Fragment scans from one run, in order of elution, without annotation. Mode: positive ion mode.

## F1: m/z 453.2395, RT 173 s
strong (>30%): 435.2278 453.2401
medium (5-30%): 436.2306
weak (<5%): 95.0521 105.0362 181.0542 233.0763 251.1325 267.0595 267.1617 425.1207 435.1696 437.2379 451.2207

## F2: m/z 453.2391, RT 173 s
strong (>30%): 435.2289 453.2401
medium (5-30%): 149.0628 181.0541 436.2312 437.2402 451.2254
weak (<5%): 105.0343 207.0636 251.1317 267.1283 281.1438 435.1587 451.1847

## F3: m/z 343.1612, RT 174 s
strong (>30%): 105.0357 163.0789
medium (5-30%): 106.0392 164.0829 181.0531
weak (<5%): 95.0509 123.0454 143.0986 171.0712 175.0786 199.0660 215.0249 241.0808 341.2057

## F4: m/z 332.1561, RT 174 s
strong (>30%): 149.0628
medium (5-30%): 105.0356 116.1099 150.0659
weak (<5%): 106.0399 123.1202 197.0174 211.0806 212.0799 215.0286 236.0897 249.0969 259.1165 277.1291

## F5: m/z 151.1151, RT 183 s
strong (>30%): 95.0507 105.0373
medium (5-30%): 77.0408 106.0394 149.0626
weak (<5%): 105.0102

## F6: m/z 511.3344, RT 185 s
strong (>30%): 267.1626
medium (5-30%): 265.1465 268.1663
weak (<5%): 235.0902 266.1497 269.1696 277.1271

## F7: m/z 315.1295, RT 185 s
strong (>30%): 105.0361 149.0629
medium (5-30%): 150.0665 225.0960
weak (<5%): 106.0394 207.0871 211.0825 233.1003 237.0959 251.1092 259.1176 277.1279

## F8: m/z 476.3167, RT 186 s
strong (>30%): 89.0619 133.0889 177.1164
medium (5-30%): 134.0919 221.1436 265.1469 267.1622 459.2896
weak (<5%): 87.0450 90.0654 175.1018 216.1273 233.0843 415.2638

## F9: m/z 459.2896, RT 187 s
strong (>30%): 89.0626 133.0887
medium (5-30%): 87.0473 90.0648 149.0638 177.1151 233.0833 317.1339
weak (<5%): 105.0375 134.0921 137.0632 181.0531 251.1304 253.1467

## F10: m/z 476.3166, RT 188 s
strong (>30%): 89.0622 133.0892 177.1164 233.0850
medium (5-30%): 167.0732 216.1252 221.1445 249.1174 260.1182 261.1245 265.1465 267.1618 279.1429 459.2886

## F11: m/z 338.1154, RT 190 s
strong (>30%): 215.0296 223.0981 232.0748 338.1180
medium (5-30%): 93.0734 105.0374 137.0593 143.1059 149.0648 160.0803 233.0794 235.1001 285.0621 319.1628

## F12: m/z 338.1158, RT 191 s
strong (>30%): 105.0351 179.0053 338.1158
medium (5-30%): 95.0522 147.0806 149.0674 175.0803 197.0178 215.0297 232.0753 234.0911 244.0244 319.1593 323.1878

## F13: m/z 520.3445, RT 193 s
strong (>30%): 89.0620 133.0888 177.1159
medium (5-30%): 87.0466 134.0925 221.1447 337.1142 503.3172
weak (<5%): 90.0649 131.0730 178.1204 265.1486 281.1422 504.3225

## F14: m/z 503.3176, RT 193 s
strong (>30%): 89.0619 133.0896 177.1167
medium (5-30%): 87.0467 90.0645 105.0365 134.0908 181.0513 261.1166 265.1128 265.1458 267.1642 291.1270 337.1099

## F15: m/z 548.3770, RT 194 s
strong (>30%): 337.1120
medium (5-30%): 133.0890 181.0533 233.0831 307.1578 323.1552 338.1158 365.1446 503.3177
weak (<5%): 249.1176 265.1496 283.1569 293.1461 548.3733

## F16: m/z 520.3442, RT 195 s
strong (>30%): 89.0624 133.0892 177.1153 251.1300 258.0883 265.1132 265.1449 279.1268 281.1435 283.1575 293.1422 307.1602 337.1081
medium (5-30%): 249.1209

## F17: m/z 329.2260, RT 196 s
strong (>30%): 149.0636 155.1103 175.1234 329.2263
medium (5-30%): 95.0880 105.0363 109.1039 116.0733 130.1009 137.0632 137.0992 151.0797 158.0964 253.0932

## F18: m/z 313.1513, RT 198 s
strong (>30%): 105.0363 149.0635
medium (5-30%): 150.0670 151.0436 211.0808 225.0964 237.0973 249.0974 259.1183 277.1286
weak (<5%): 212.0838 219.0844 231.1225 262.1060

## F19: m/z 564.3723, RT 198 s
strong (>30%): 89.0622 133.0894 177.1166
medium (5-30%): 87.0465 134.0926 221.1438 249.1177 323.1497 337.1126 547.3469
weak (<5%): 131.0729 175.1001 548.3447 564.3712

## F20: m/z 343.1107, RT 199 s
strong (>30%): 105.0362 163.0798 181.0544
medium (5-30%): 130.1258 140.0504 153.0584 164.0829 171.0685 182.0581 225.1160 237.0970 267.1638 341.2024
weak (<5%): 125.0627

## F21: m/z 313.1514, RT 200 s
strong (>30%): 105.0363 149.0636
medium (5-30%): 150.0674 211.0812 225.0977
weak (<5%): 133.0675 151.0445 199.0803 219.0851 237.0969 249.0970 249.1335 259.1164 277.1308

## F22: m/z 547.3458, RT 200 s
strong (>30%): 267.1639 301.1030 307.1593 319.1127 337.1122
medium (5-30%): 89.0603 133.0909 151.0445 233.0820 263.0844 265.1481 301.1418 305.1431 338.1186

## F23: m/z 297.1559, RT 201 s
strong (>30%): 107.0520 131.0525 132.0592 133.0683 199.0800 211.0806 237.0961
medium (5-30%): 103.0563 105.0375 105.0716 212.0850 219.0852 225.0964 279.1464

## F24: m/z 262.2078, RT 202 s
strong (>30%): 109.1043 123.0835 133.1051 151.1154 160.0660 172.0659 209.1586 260.1567
medium (5-30%): 99.0457 127.1146 135.0829 149.1373 189.0686 191.1480

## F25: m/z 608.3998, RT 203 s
strong (>30%): 89.0625 133.0893 177.1167 267.1631
medium (5-30%): 87.0462 134.0932 221.1444 268.1666 365.1452 591.3725 592.3788 608.4002
weak (<5%): 131.0739 178.1203

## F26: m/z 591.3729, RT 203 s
strong (>30%): 89.0624 133.0891 177.1174 267.1635
medium (5-30%): 87.0459 131.0725 134.0938 221.1422 275.0948 301.1401 337.1111 346.1310 349.1697 351.1897

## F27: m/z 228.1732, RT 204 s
strong (>30%): 107.0883 109.1040 123.0835 133.1046 151.1156
medium (5-30%): 93.0723 95.0880 97.0672 105.0729 109.0674 119.0889 121.1044 125.0990 149.1368

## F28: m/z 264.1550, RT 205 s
strong (>30%): 123.0837 125.0990 133.1046 151.0740 151.1158 160.0800 185.0532 203.0641 209.1584 215.0647 249.1523
medium (5-30%): 99.0465 107.0888 142.0680

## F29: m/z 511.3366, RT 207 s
strong (>30%): 267.1632
medium (5-30%): 181.0535 268.1665
weak (<5%): 182.0581 219.1084 247.0992 263.0893 265.1470 269.1704 285.1382 301.1372 319.1143 325.1009 509.2752

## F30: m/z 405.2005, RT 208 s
strong (>30%): 167.0742
medium (5-30%): 131.0543 133.0697 147.0484 149.0643 161.0643 163.0795 168.0785 179.0735 184.0526 193.0563 193.0908 202.0633 211.0647

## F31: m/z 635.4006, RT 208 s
strong (>30%): 89.0619 133.0894 177.1173 291.1284 321.1396 337.1148
medium (5-30%): 134.0934 307.1582 323.1537 323.1895 351.1813 353.2064 365.1454 369.2379

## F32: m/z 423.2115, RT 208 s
strong (>30%): 167.0749
medium (5-30%): 161.0648 163.0797 168.0777 193.0896
weak (<5%): 123.0474 133.0684 145.0699 152.0501 180.9926 181.0902 219.1056 233.1203 423.2106

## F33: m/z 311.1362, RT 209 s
strong (>30%): 105.0361 149.0639 237.0980
medium (5-30%): 166.0808 191.0918 195.0883 199.0802 209.1039 211.0793 219.0866 225.0966 241.0923 251.1136 309.1760

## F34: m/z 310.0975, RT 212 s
strong (>30%): 225.0975 251.1137 263.0883
medium (5-30%): 107.0865 179.0900 207.0875 211.0803 226.0994 227.0669 233.0989 236.0899 237.0967 245.0770 308.1626

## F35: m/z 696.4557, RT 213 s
strong (>30%): 89.0626 133.0895 177.1175
medium (5-30%): 131.0746 221.1440 248.1457 351.1889 367.2145 381.2011 395.2164 509.2216 511.2350 679.4283 696.4585

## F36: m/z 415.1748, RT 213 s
strong (>30%): 245.0767 263.0876
medium (5-30%): 145.0688 167.0753 173.0647 189.0478 205.0913 209.0527 217.0899 227.0656 246.0796 264.0887
weak (<5%): 315.0948 415.1704

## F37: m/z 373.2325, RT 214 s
strong (>30%): 109.1042 135.1205 175.1530 193.1642 211.1746
medium (5-30%): 95.0879 119.0892 123.0841 133.1048 136.1237 137.0995 149.1368 151.1158 151.1521

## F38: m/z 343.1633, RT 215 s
strong (>30%): 105.0366 163.0797
medium (5-30%): 95.0521 106.0379 137.0639 164.0835 181.0539
weak (<5%): 119.0864 123.0832 151.0774 153.0962 199.0802 239.0769 241.0930

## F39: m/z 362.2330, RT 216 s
strong (>30%): 105.0361 163.0798
medium (5-30%): 73.0315 89.0625 102.0700 107.0529 124.0825 125.0983 133.0907 164.0831 177.1149
weak (<5%): 80.0584 97.0683 205.1269

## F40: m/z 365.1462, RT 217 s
strong (>30%): 365.1460
medium (5-30%): 89.0621 101.0626 137.1016 139.0798 167.0738 175.0803 191.1132 207.1054 211.0793 251.0927 347.1521 349.2114 363.1864

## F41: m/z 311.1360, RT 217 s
strong (>30%): 149.0636 211.0807 225.0971
medium (5-30%): 105.0358 155.0899 165.0746 183.0856 212.0844 226.1009 251.1129 253.0918 309.1774
weak (<5%): 119.0528 125.0612

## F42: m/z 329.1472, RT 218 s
strong (>30%): 149.0638 211.0809
medium (5-30%): 105.0371 183.0860 212.0842 225.0970 251.1139 253.0927
weak (<5%): 155.0894 165.0736 209.1019 225.0614 233.1017 275.1134

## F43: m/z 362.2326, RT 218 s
strong (>30%): 105.0364 163.0800
medium (5-30%): 106.0396 149.0634 152.0364 153.0938 164.0833
weak (<5%): 95.0528 133.1032 173.0422 182.0528 195.0709 211.0856 325.0857

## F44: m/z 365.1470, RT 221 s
strong (>30%): 107.0517 248.1459 265.0819 349.2083 363.1900 365.1456
medium (5-30%): 105.0376 137.0640 149.0644 247.0741 249.1507 258.0953 289.0821 307.0931

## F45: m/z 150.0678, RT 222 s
strong (>30%): 105.0382
medium (5-30%): 77.0416 95.0522 106.0417
weak (<5%): 78.0450 96.0557 150.0674

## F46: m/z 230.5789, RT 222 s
strong (>30%): 105.0372 149.0647 197.0185 215.0294
medium (5-30%): 77.0416 95.0521 106.0407 150.0677 160.9961 179.0071
weak (<5%): 163.0327 181.0433 198.0218 216.0324

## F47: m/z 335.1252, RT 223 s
strong (>30%): 105.0370 197.0182 215.0294 230.0773 267.0623 285.0734
medium (5-30%): 145.0221 149.0645 160.9960 163.0328 179.0074 181.0440 207.0603 225.0716

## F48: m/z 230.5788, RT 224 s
strong (>30%): 105.0372 149.0644 197.0184 215.0295
medium (5-30%): 77.0412 95.0525 106.0405 150.0678 160.9960 179.0072 216.0320
weak (<5%): 163.0329 181.0435 198.0217

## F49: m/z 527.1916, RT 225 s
strong (>30%): 181.0552
medium (5-30%): 153.0597 182.0592 185.0865 325.1010
weak (<5%): 125.0634 140.0518 149.0641 154.0662 155.0747 186.0907 199.0661 319.1598 343.1134

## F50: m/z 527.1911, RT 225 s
strong (>30%): 181.0549
medium (5-30%): 149.0638 153.0584 182.0578 185.0862 325.1006
weak (<5%): 105.0362 140.0507 154.0664 155.0742 186.0892 199.0645 319.1599 343.1134

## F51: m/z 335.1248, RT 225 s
strong (>30%): 105.0366 149.0647 197.0175 215.0289 230.0772 267.0615 285.0725
medium (5-30%): 150.0674 160.9963 163.0324 179.0069 181.0439 207.0603 225.0713

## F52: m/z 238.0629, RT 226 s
strong (>30%): 105.0368 150.9892
medium (5-30%): 77.0412 95.0527 105.0738 106.0409 132.9775 133.1058 149.0627 169.0002 195.0162 197.0178 212.9922 215.0300

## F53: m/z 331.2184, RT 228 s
strong (>30%): 105.0367 149.0639 331.2182
medium (5-30%): 150.0677 215.0303
weak (<5%): 106.0393 149.1011 163.0322 179.0067 197.0182 230.0764 267.0613 285.0736 329.2049

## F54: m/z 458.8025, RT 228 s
strong (>30%): 233.0852 251.1691
medium (5-30%): 89.0623 102.0697 133.0897 177.1161 234.0902 249.1546 252.1737
weak (<5%): 73.0324 124.0846 149.0651 233.1213 247.0667

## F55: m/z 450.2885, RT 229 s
strong (>30%): 89.0620 102.0718 133.0901
medium (5-30%): 73.0316 80.0566 105.0345 124.0846 149.0635 177.1193 215.0323 233.0843 251.1686 285.0712 447.2533

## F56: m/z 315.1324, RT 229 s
strong (>30%): 105.0367 149.0641
medium (5-30%): 150.0680
weak (<5%): 95.0517 106.0399 107.0507 151.0715 197.0174 211.0819 215.0297 227.1030 267.1363

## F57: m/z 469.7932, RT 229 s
strong (>30%): 89.0626 133.0892 177.1156 261.1181 467.2734
medium (5-30%): 87.0470 124.0854 144.0813 218.1048 233.0827 262.1317 263.1338 277.1058 468.2731

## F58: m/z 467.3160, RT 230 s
strong (>30%): 89.0628 133.0906 177.1179 261.1164 447.2528 465.2565
medium (5-30%): 87.0474 102.0723 105.0383 233.0854 251.0874 251.1743 267.1644 277.1054

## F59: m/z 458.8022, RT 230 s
strong (>30%): 233.0849 251.1685
medium (5-30%): 89.0619 102.0716 105.0354 124.0848 133.0892 149.0634 177.1165 234.0912 249.1546 252.1722 285.0707
weak (<5%): 73.0323

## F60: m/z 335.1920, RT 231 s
strong (>30%): 105.0364 149.0639 150.0670 197.0180 215.0287 335.1919
medium (5-30%): 106.0411 160.9939 179.0083 181.0437 230.0804 267.0632 285.0740 333.1724

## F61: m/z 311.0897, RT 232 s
strong (>30%): 108.0475 156.0160 156.0815
medium (5-30%): 92.0524 154.0655 155.0733 157.0841 173.0635 218.0294 245.1101 311.0896
weak (<5%): 127.0540 141.0576 230.0862

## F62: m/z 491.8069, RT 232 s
strong (>30%): 89.0630 133.0901 177.1173
medium (5-30%): 87.0479 124.0854 137.0629 144.0833 215.0323 221.1449 267.0625 267.1675 279.1659 285.0754 371.1397

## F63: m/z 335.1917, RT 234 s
strong (>30%): 105.0359 149.0641 150.0673 335.1920
medium (5-30%): 106.0410 151.0695 179.0087 181.0542 197.0176 215.0297 267.0611 285.0714 333.1795
weak (<5%): 267.1621

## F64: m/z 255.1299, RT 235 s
strong (>30%): 105.0368 149.0639
medium (5-30%): 121.0318 150.0673
weak (<5%): 77.0412 95.0518 95.0879 97.0684 106.0403 121.0675 123.0836 131.9769 169.0907 197.0188

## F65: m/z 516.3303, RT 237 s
strong (>30%): 89.0625 133.0896 177.1158 305.1450
medium (5-30%): 73.0322 102.0717 124.0847 127.0423 135.1199 193.1644 211.1777 233.0853 306.1489 307.1592

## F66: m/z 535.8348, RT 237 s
strong (>30%): 89.0624 133.0896 177.1171
medium (5-30%): 102.0713 124.0850 134.0942 144.0804 151.0786 181.0547 221.1464 233.0795 277.1148 307.1538 325.1330

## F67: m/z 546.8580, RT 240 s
strong (>30%): 337.1150
medium (5-30%): 89.0627 133.0903 177.1182 233.0865 338.1185
weak (<5%): 102.0705 124.0841 144.0815 233.1211 234.0873 335.1907 339.1203 544.3116

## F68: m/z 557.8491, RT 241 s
strong (>30%): 89.0633 133.0896 177.1177
medium (5-30%): 73.0317 87.0462 102.0707 124.0846 149.0652 155.1060 166.0954 259.0928 277.1070 349.1767 349.2126

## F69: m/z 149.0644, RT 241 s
strong (>30%): 95.0522 105.0383
medium (5-30%): 77.0416 106.0427 149.0643
weak (<5%): 78.0442 96.0554 105.0083 105.0722 121.0673

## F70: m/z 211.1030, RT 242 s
strong (>30%): 105.0371 149.0644
medium (5-30%): 77.0418 95.0526
weak (<5%): 91.0567 99.0467 105.0725 106.0407 107.0469 107.0881 109.1040 133.1054 137.0997 150.0675

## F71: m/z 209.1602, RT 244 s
strong (>30%): 105.0370 149.0649
medium (5-30%): 77.0419 95.0528 109.1047
weak (<5%): 81.0723 105.0728 107.0890 119.0895 123.0845 133.1056 135.1214 137.1001 151.1177

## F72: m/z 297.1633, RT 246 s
strong (>30%): 107.0548 120.0628 129.0760 133.0715 135.0510 225.1022
medium (5-30%): 91.0593 105.0758 119.0549 131.0922 137.0668 144.1007 226.1054 227.1178

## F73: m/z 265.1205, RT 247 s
strong (>30%): 117.0758 145.0726 155.0679 156.0647 173.0683 190.0717 217.0972
medium (5-30%): 115.0590 147.0884 157.0722 161.0709 203.0778 205.0988 249.1604

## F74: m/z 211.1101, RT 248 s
strong (>30%): 105.0406 149.0697
medium (5-30%): 77.0440 95.0555 106.0440
weak (<5%): 91.0602 93.0785 95.0928 105.0762 150.0729

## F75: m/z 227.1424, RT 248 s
strong (>30%): 95.0915 105.0413 135.1262 149.0686 163.1212
medium (5-30%): 79.0593 81.0761 91.0600 93.0752 95.0552 107.0552 107.0922 145.1116 152.0403

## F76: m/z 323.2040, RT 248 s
strong (>30%): 323.2044
medium (5-30%): 107.0929 109.0714 123.0871 165.0989 215.0358 249.1618 321.1521 321.1915
weak (<5%): 121.1092 137.0082 157.1102 183.1073 305.1896

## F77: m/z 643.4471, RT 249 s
strong (>30%): 277.1396 295.1519 303.1169 332.1400 335.1475 341.1442 488.2148
medium (5-30%): 133.0941 274.0913 278.1439 313.1638 333.1350 342.1417 488.7184

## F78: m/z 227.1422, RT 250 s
strong (>30%): 93.0757 95.0915 105.0410 145.1118 149.0697 152.0409 163.1219
medium (5-30%): 81.0750 95.0557 133.1109 135.1257 151.0221 161.0471 165.0490

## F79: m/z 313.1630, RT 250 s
strong (>30%): 105.0404 149.0695 211.0888 237.1060
medium (5-30%): 183.0918 199.0878 212.0925 219.0938 231.1322 249.1075 253.1028 259.1276 262.1147 277.1406

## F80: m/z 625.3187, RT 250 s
strong (>30%): 277.1398 295.1518 622.0676
medium (5-30%): 211.0891 237.1058 253.1025 278.1430 296.1545 478.0184 540.0392 623.0715
weak (<5%): 253.1390 313.1628 558.0500

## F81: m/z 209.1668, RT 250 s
strong (>30%): 105.0407 149.0694
medium (5-30%): 77.0440 95.0552
weak (<5%): 91.0599 93.0773 105.0766 106.0437 107.0910 119.0934 133.1101 135.0903 150.0733 151.1209

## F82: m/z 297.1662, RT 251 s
strong (>30%): 211.0883 237.1060 249.1068 277.1396
medium (5-30%): 107.0556 183.0928 197.0249 212.0926 215.0357 219.0952 225.1035 231.1330 253.1036 259.1292

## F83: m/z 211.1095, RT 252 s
strong (>30%): 105.0404 149.0689
medium (5-30%): 77.0443 95.0555 106.0443
weak (<5%): 79.0603 91.0584 105.0754 119.0932 133.1076 150.0728 151.1225

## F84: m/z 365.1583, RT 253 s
strong (>30%): 247.1005 365.1577
medium (5-30%): 91.0596 105.0393 107.0914 149.0683 155.1161 195.1128 203.1420 207.1140 215.0346 217.1553 285.0820 363.2030

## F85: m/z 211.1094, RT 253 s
strong (>30%): 105.0402 149.0686
medium (5-30%): 77.0441 95.0555 106.0438
weak (<5%): 93.0755 115.0132 133.0288 133.1102 150.0721 157.0646 185.0973 193.0895 203.1071

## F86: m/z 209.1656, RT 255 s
strong (>30%): 105.0401 149.0689
medium (5-30%): 77.0430 95.0544
weak (<5%): 91.0587 95.0900 105.0765 106.0439 119.0922 121.0720 121.1073 135.0861 150.0712 175.0762

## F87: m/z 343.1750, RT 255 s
strong (>30%): 105.0396 163.0850
medium (5-30%): 106.0437 123.0878 125.1043 145.0727 149.1063 153.1020 164.0884
weak (<5%): 121.1084 149.0679 155.1173 159.1270 167.0796

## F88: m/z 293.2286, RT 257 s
strong (>30%): 125.0674 149.1044 209.1306 215.0338 225.1052
medium (5-30%): 107.0924 123.0873 127.1189 135.0886 135.1263 161.1070 179.0936 197.1080 226.1066

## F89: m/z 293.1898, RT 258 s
strong (>30%): 125.0671 209.1296 293.1903
medium (5-30%): 97.0712 107.0925 123.0876 131.0924 145.1099 149.1062 163.1205 191.1184 215.0362 225.1041 237.1037

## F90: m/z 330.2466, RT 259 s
strong (>30%): 149.0683
medium (5-30%): 105.0395 125.0676 150.0721 191.1180 209.1293
weak (<5%): 121.1105 127.1190 155.1161 163.1231 181.1318 210.1334 211.0887 295.2069

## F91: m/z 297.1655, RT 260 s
strong (>30%): 125.0666 132.0636 172.0561 211.0876 237.1053
medium (5-30%): 97.0710 105.0404 131.0565 133.0712 163.1219 199.0849 209.1284 215.0342 253.1357

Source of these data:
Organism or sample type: Homo sapiens
MS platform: maXis
Study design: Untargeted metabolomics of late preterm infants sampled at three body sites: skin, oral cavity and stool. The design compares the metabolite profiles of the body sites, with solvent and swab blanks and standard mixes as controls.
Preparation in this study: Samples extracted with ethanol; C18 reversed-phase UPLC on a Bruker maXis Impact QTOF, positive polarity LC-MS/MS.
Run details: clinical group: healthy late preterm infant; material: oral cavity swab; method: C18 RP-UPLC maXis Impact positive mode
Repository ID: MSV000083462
